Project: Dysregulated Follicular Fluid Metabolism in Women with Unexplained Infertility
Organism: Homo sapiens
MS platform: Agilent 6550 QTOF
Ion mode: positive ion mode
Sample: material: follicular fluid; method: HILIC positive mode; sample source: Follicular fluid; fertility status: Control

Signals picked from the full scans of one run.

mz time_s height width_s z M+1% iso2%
896.7877 369 6.6e2 24 - - -
240.9643 375 1.1e3 24 - - -
312.0377 380 5.7e3 21 - - -
294.9356 386 6.3e3 50 - - -
975.8082 386 2.2e3 41 1 31 -
635.8742 386 1.5e3 41 - - -
397.2974 390 8.1e3 26 - - -
563.3604 390 7.9e3 22 - - -
634.3977 390 7.7e3 22 1 38 -
427.3025 390 7.5e3 21 - - -
591.3562 390 7.4e3 26 - - -
440.3391 390 7.2e3 22 - - -
298.2668 390 5.6e3 22 - - -
212.1832 390 5.5e3 26 - - -
240.1777 390 5.4e3 38 - - -
498.3381 390 5.3e3 17 - - -
243.2264 390 4.6e3 17 - - -
677.4397 390 4.6e3 22 - - -
541.3787 390 4.4e3 17 - - -
314.2629 390 4.3e3 17 - - -
705.4355 390 4.2e3 22 - - -
748.4767 390 4.1e3 17 - - -
511.3746 390 4.1e3 22 - - -
662.3928 390 4.0e3 34 1 53 -
483.3810 390 3.8e3 22 - - -
468.3328 390 3.6e3 22 - - -
357.3046 390 3.4e3 17 - - -
612.4139 390 3.3e3 17 - - -
425.2923 390 3.0e3 34 - - -
569.3735 390 3.0e3 17 - - -
470.3442 390 2.9e3 17 - - -
286.2684 390 2.7e3 17 - - -
200.1847 390 2.5e3 22 - - -
733.4311 390 2.5e3 22 - - -
340.2771 390 2.3e3 26 - - -
504.8534 390 2.3e3 21 - - -
328.2777 390 2.2e3 22 - - -
437.2887 390 2.1e3 30 - - -
385.2990 390 2.1e3 17 - - -
480.3257 390 2.1e3 17 - - -
776.4723 390 2.0e3 22 - - -
132.9853 390 1.8e3 17 - - -
556.8536 390 1.7e3 30 - - -
338.2610 390 1.7e3 22 - - -
411.3136 390 1.6e3 22 - - -
409.2971 390 1.5e3 22 - - -
228.9534 390 1.5e3 41 - - -
164.9209 397 8.2e3 29 - - -
297.2364 397 2.9e3 29 - - -
384.2628 397 2.4e3 34 - - -
271.2209 397 2.2e3 40 - - -
368.8792 397 2.2e3 21 - - -
436.8669 397 2.0e3 21 - - -
295.2193 397 1.9e3 15 - - -
708.8140 397 1.9e3 21 - - -
300.8931 397 1.7e3 21 - - -
640.8267 397 1.7e3 21 - - -
572.8417 397 1.7e3 21 - - -
202.0664 401 8.3e3 16 - - -
199.1531 401 7.3e3 31 - - -
187.1423 401 6.5e3 24 - - -
287.2412 401 5.5e3 16 - - -
406.2424 401 5.5e3 45 - - -
311.2133 401 5.2e3 29 - - -
377.2188 401 5.0e3 35 - - -
242.1951 401 4.3e3 35 - - -
270.1894 401 3.3e3 38 - - -
254.1937 401 2.9e3 23 - - -
256.1743 401 2.7e3 23 - - -
299.2153 401 2.5e3 23 - - -
396.2655 401 2.4e3 23 - - -
368.2720 401 2.3e3 26 - - -
342.2568 401 2.0e3 19 - - -
211.1512 401 1.5e3 33 - - -
507.2913 405 8.3e3 33 - - -
450.2354 405 7.9e3 31 - - -
433.2060 405 7.6e3 23 - - -
360.1530 405 7.4e3 23 - - -
339.2047 405 7.4e3 18 - - -
578.3275 405 7.2e3 27 - - -
564.3145 405 7.0e3 27 - - -
562.3313 405 6.7e3 23 - - -
350.2242 405 6.7e3 27 - - -
504.2427 405 6.7e3 23 - - -
365.2177 405 6.6e3 35 - - -
362.1691 405 6.6e3 26 - - -
491.2954 405 6.5e3 23 - - -
417.2106 405 6.2e3 23 - - -
550.3312 405 5.7e3 50 - - -
535.2844 405 5.7e3 27 - - -
407.2287 405 5.6e3 46 - - -
438.2695 405 5.5e3 64 1 40 -
492.2441 405 5.4e3 50 - - -
465.2814 405 5.2e3 23 - - -
490.2626 405 4.8e3 27 - - -
649.3658 405 4.6e3 27 - - -
459.1844 405 4.2e3 16 - - -
228.1799 405 4.1e3 61 - - -
521.2726 405 4.1e3 43 - - -
549.3067 405 4.1e3 16 - - -
521.3041 405 3.7e3 24 - - -
227.1840 405 3.6e3 27 - - -
325.2298 405 3.6e3 18 - - -
221.0191 405 3.5e3 48 - - -
382.2494 405 3.5e3 27 - - -
450.2684 405 3.4e3 16 - - -
313.2317 405 3.0e3 34 - - -
197.1356 405 2.6e3 56 - - -
535.3218 405 2.3e3 27 - - -
353.2238 405 2.0e3 16 - - -
407.1933 409 8.6e3 26 - - -
509.3059 409 8.5e3 50 - - -
525.3018 409 7.1e3 53 - - -
466.2657 409 6.5e3 53 - - -
185.1371 409 5.7e3 57 - - -
580.3426 409 5.7e3 50 - - -
388.1471 409 4.6e3 38 - - -
169.1423 409 4.4e3 67 - - -
404.1423 409 4.3e3 34 - - -
596.3405 409 4.0e3 50 - - -
651.3806 409 3.7e3 46 - - -
559.5114 409 3.5e3 16 - - -
128.1164 409 3.4e3 54 - - -
402.1629 409 3.4e3 23 - - -
481.2756 409 3.0e3 33 - - -
142.1313 409 2.6e3 45 - - -
587.5421 409 2.4e3 27 - - -
594.3574 409 2.4e3 38 - - -
367.2332 409 2.4e3 50 - - -
346.1745 409 2.3e3 57 - - -
293.1681 413 6.9e3 20 - - -
113.1059 413 6.2e3 64 - - -
224.1283 413 5.4e3 42 - - -
101.1061 413 5.2e3 34 - - -
131.1168 413 3.8e3 41 - - -
150.1260 417 6.1e3 45 - - -
138.1260 417 4.5e3 34 - - -
152.0692 417 2.6e3 34 - - -
242.2815 421 7.3e3 53 - - -
252.1595 421 6.4e3 41 - - -
184.1305 421 3.4e3 19 - - -
115.0499 424 5.2e3 15 - - -
307.1653 424 2.1e3 38 - - -
169.0948 424 1.9e3 27 - - -
554.3279 429 8.4e3 29 - - -
495.2903 429 8.0e3 34 1 40 -
334.1763 429 7.8e3 60 1 27 -
357.2461 429 7.5e3 15 - - -
566.3273 429 6.6e3 50 - - -
341.2182 429 6.2e3 29 - - -
497.3059 429 5.9e3 53 - - -
523.2872 429 5.9e3 53 - - -
582.3253 429 5.9e3 46 1 35 -
205.1521 429 5.5e3 26 - - -
537.3042 429 5.4e3 53 - - -
340.1873 429 5.4e3 34 - - -
411.2244 429 5.1e3 50 - - -
112.0844 429 5.1e3 22 - - -
568.3421 429 5.0e3 50 1 43 -
637.3668 429 4.1e3 46 - - -
289.1192 429 4.0e3 34 - - -
426.2697 429 4.0e3 50 - - -
210.0520 429 3.9e3 15 - - -
639.3821 429 3.5e3 46 - - -
179.0881 429 3.5e3 22 - - -
455.2662 429 3.3e3 50 - - -
394.2437 429 3.3e3 22 - - -
309.1792 429 3.2e3 22 - - -
623.3817 429 3.2e3 22 - - -
384.2309 429 3.1e3 50 - - -
260.1949 429 3.0e3 16 - - -
238.1084 429 3.0e3 42 - - -
653.3623 429 3.0e3 34 - - -
594.3247 429 2.9e3 42 - - -
680.4058 429 2.9e3 22 - - -
510.3091 429 2.8e3 38 - - -
409.2427 429 2.6e3 71 - - -
621.3677 429 2.4e3 22 - - -
539.3165 429 2.4e3 46 - - -
419.2277 429 2.2e3 34 - - -
496.3307 429 2.2e3 34 - - -
722.4193 429 2.1e3 22 - - -
480.2826 429 2.1e3 34 - - -
391.2309 429 2.0e3 22 - - -
667.3756 429 1.9e3 42 - - -
751.4443 429 1.8e3 22 - - -
318.1444 429 1.8e3 27 - - -
767.4454 429 1.8e3 22 - - -
300.1785 429 1.6e3 22 - - -
683.4239 429 1.5e3 19 - - -
176.0722 432 8.6e3 19 - - -
240.1237 432 8.2e3 22 - - -
380.1841 432 7.0e3 34 - - -
468.2450 432 6.9e3 45 - - -
425.2032 432 6.9e3 29 - - -
494.2614 432 6.4e3 29 - - -
157.1063 432 6.3e3 22 - - -
127.0954 432 5.3e3 19 - - -
537.5300 432 5.1e3 22 - - -
480.2444 432 5.1e3 42 - - -
323.1764 432 5.1e3 29 - - -
366.2025 432 4.9e3 26 - - -
247.1074 432 4.5e3 26 - - -
188.0685 432 4.4e3 23 - - -
311.1603 432 4.3e3 26 - - -
246.1815 432 4.1e3 19 - - -
437.2018 432 4.1e3 17 - - -
292.1165 432 4.0e3 19 - - -
565.5608 432 3.8e3 34 - - -
346.1402 432 3.7e3 30 - - -
482.2621 432 3.6e3 50 - - -
539.2836 432 3.5e3 46 - - -
437.2408 432 3.4e3 34 - - -
433.2093 432 3.2e3 22 - - -
274.2712 432 3.1e3 34 - - -
128.0700 432 3.1e3 13 - - -
565.3019 432 3.0e3 34 - - -
218.0826 432 3.0e3 34 - - -
435.2263 432 3.0e3 34 - - -
125.0695 432 2.8e3 17 - - -
291.1344 432 2.8e3 26 - - -
142.1224 432 2.7e3 17 - - -
496.2403 432 2.5e3 34 - - -
293.1495 432 2.4e3 30 - - -
519.2954 432 2.3e3 17 - - -
417.1760 432 2.0e3 17 - - -
344.1658 432 2.0e3 17 - - -
293.2403 432 1.8e3 30 - - -
295.1294 436 8.6e3 19 - - -
263.1028 436 7.8e3 34 - - -
266.1045 436 6.8e3 38 - - -
109.0748 436 6.3e3 22 - - -
439.2185 436 5.9e3 29 - - -
126.1003 436 5.3e3 34 - - -
253.0937 436 4.5e3 22 - - -
115.0848 436 4.4e3 19 - - -
159.1106 436 4.3e3 26 - - -
177.0577 436 4.2e3 19 - - -
381.2109 436 4.0e3 50 - - -
135.0092 436 2.9e3 19 - - -
347.1215 436 2.7e3 54 - - -
210.1326 436 2.3e3 34 - - -
459.1851 436 1.6e3 13 - - -
351.2036 440 8.1e3 29 - - -
597.3681 440 5.6e3 22 1 35 -
625.3654 440 5.5e3 22 1 39 -
526.3294 440 5.4e3 22 - - -
668.4053 440 4.7e3 22 1 43 -
156.1372 440 4.2e3 34 - - -
609.3670 440 4.0e3 22 - - -
376.1487 440 3.9e3 22 - - -
484.2935 440 3.6e3 22 - - -
536.3159 440 3.5e3 22 - - -
555.3298 440 3.3e3 22 - - -
157.1423 440 3.1e3 67 - - -
608.3422 440 3.0e3 50 - - -
540.3439 440 2.9e3 22 - - -
696.4037 440 2.9e3 42 - - -
753.4582 440 2.7e3 22 - - -
551.3261 440 1.9e3 34 - - -
765.4571 440 1.6e3 22 - - -
610.3608 440 1.6e3 22 - - -
665.3587 440 1.6e3 30 - - -
679.3795 440 1.5e3 34 - - -
634.4459 440 1.4e3 30 - - -
317.1114 443 3.5e3 17 - - -
739.4422 443 3.0e3 22 - - -
682.4192 443 2.8e3 22 - - -
907.3966 453 2.3e3 12 - - -
964.3828 463 8.1e3 17 2 81 -
845.3305 463 4.9e3 15 2 69 -
734.2705 463 4.7e3 18 - - -
547.2587 467 7.4e3 17 - - -
166.0516 467 6.2e3 34 - - -
407.2331 467 6.0e3 14 - - -
164.0355 467 4.5e3 27 - - -
615.2227 467 3.5e3 13 - - -
141.1367 467 1.6e3 37 - - -
423.2226 471 7.3e3 16 - - -
440.2490 471 7.3e3 13 - - -
847.3713 471 6.9e3 13 1 46 -
326.1710 471 6.9e3 16 - - -
308.1604 471 6.0e3 13 - - -
589.2994 471 5.4e3 14 - - -
353.1989 471 5.2e3 13 - - -
397.2072 471 5.1e3 16 - - -
312.1921 471 5.1e3 30 - - -
324.1912 471 5.1e3 16 - - -
322.1751 471 4.8e3 13 - - -
452.2487 471 4.7e3 13 - - -
409.2080 471 4.7e3 20 - - -
467.2138 471 4.6e3 13 - - -
511.2860 471 4.4e3 13 - - -
415.2112 471 4.1e3 18 - - -
395.2280 471 4.0e3 16 - - -
483.2908 471 4.0e3 13 - - -
412.2542 471 3.9e3 13 - - -
143.1160 471 3.7e3 30 - - -
383.2283 471 3.5e3 13 - - -
454.2639 471 3.4e3 13 - - -
379.1970 471 3.3e3 13 - - -
468.2420 471 3.2e3 13 - - -
466.2656 471 2.9e3 13 - - -
523.2871 471 2.8e3 13 - - -
203.1480 471 2.7e3 16 - - -
424.2536 471 2.5e3 16 - - -
422.2373 471 2.5e3 13 - - -
341.2165 471 2.5e3 13 - - -
112.0979 471 2.5e3 23 - - -
439.2183 471 2.5e3 16 - - -
381.2116 471 2.3e3 16 - - -
411.2223 471 2.2e3 16 - - -
537.3016 471 2.2e3 16 - - -
476.2487 471 2.0e3 16 - - -
525.3018 471 2.0e3 16 - - -
462.2322 471 1.9e3 20 - - -
539.2819 471 1.9e3 13 - - -
363.2022 471 1.7e3 20 - - -
437.2386 471 1.6e3 24 - - -
435.1872 473 8.5e3 13 - - -
339.2021 473 8.4e3 16 - - -
158.0900 473 7.8e3 34 - - -
188.0893 473 7.2e3 20 - - -
189.1323 473 6.9e3 29 - - -
299.0403 473 6.3e3 16 - - -
487.1694 473 6.2e3 13 - - -
124.0856 473 6.1e3 41 - - -
319.1172 473 6.1e3 21 - - -
319.0307 473 5.6e3 17 - - -
333.1056 473 5.4e3 20 - - -
255.1346 473 5.1e3 16 - - -
317.0808 473 4.9e3 16 - - -
281.1490 473 4.8e3 16 - - -
284.1325 473 3.3e3 44 - - -
416.1424 473 3.1e3 13 - - -
380.1827 473 3.1e3 29 - - -
298.1482 473 2.9e3 24 - - -
407.1899 473 2.8e3 20 - - -
425.2035 473 2.7e3 24 - - -
189.1572 473 2.6e3 16 - - -
244.1144 473 2.5e3 17 - - -
331.1437 473 2.5e3 34 - - -
321.0282 473 2.3e3 21 - - -
335.0935 473 2.1e3 24 - - -
246.1314 473 1.8e3 24 - - -
170.0903 477 8.4e3 34 - - -
147.1112 477 8.2e3 33 - - -
344.1303 477 7.9e3 34 - - -
455.1199 477 6.3e3 17 - - -
132.0745 477 4.7e3 33 - - -
141.0641 477 4.7e3 21 - - -
280.1356 477 4.6e3 44 - - -
366.1657 477 4.0e3 38 - - -
323.1736 477 4.0e3 21 - - -
367.1645 477 3.1e3 17 - - -
341.0238 477 3.0e3 17 - - -
146.1159 477 2.9e3 29 - - -
537.5293 477 2.8e3 26 - - -
565.5601 477 2.5e3 18 - - -
114.1069 477 2.2e3 27 - - -
400.9754 477 1.8e3 14 - - -
255.0948 480 6.6e3 15 - - -
331.1082 480 5.3e3 14 - - -
226.0695 480 3.9e3 20 - - -
134.0599 480 3.8e3 15 - - -
413.0985 480 3.7e3 15 - - -
148.0775 480 3.5e3 38 - - -
228.0849 480 3.5e3 15 - - -
209.0921 480 3.4e3 24 - - -
251.0321 480 3.2e3 18 - - -
194.0799 480 2.9e3 18 - - -
102.0536 480 2.9e3 45 - - -
245.1110 480 2.6e3 23 - - -
210.0743 480 2.5e3 23 - - -
346.1391 480 2.5e3 48 - - -
113.0697 480 2.4e3 20 - - -
217.0480 480 2.3e3 31 - - -
118.0636 480 2.3e3 20 - - -
106.0640 480 2.2e3 15 - - -
276.1412 480 2.2e3 49 - - -
146.0582 480 2.0e3 15 - - -
663.4469 480 1.9e3 42 - - -
139.0485 480 1.9e3 34 - - -
164.0690 480 1.9e3 15 - - -
180.0668 480 1.9e3 20 - - -
296.1324 480 1.8e3 18 - - -
104.1059 480 1.8e3 24 - - -
219.0822 484 3.4e3 49 - - -
338.3382 484 3.4e3 38 1 27 -
307.1111 484 3.1e3 15 - - -
181.0843 484 3.0e3 31 - - -
166.0844 484 2.8e3 34 - - -
101.0701 484 2.3e3 34 - - -
256.1275 484 2.0e3 28 - - -
144.0640 484 1.9e3 20 - - -
136.0743 484 1.9e3 23 - - -
294.1513 484 1.7e3 46 - - -
154.0479 484 1.7e3 20 - - -
197.0984 484 1.7e3 34 - - -
182.0811 484 1.5e3 45 - - -
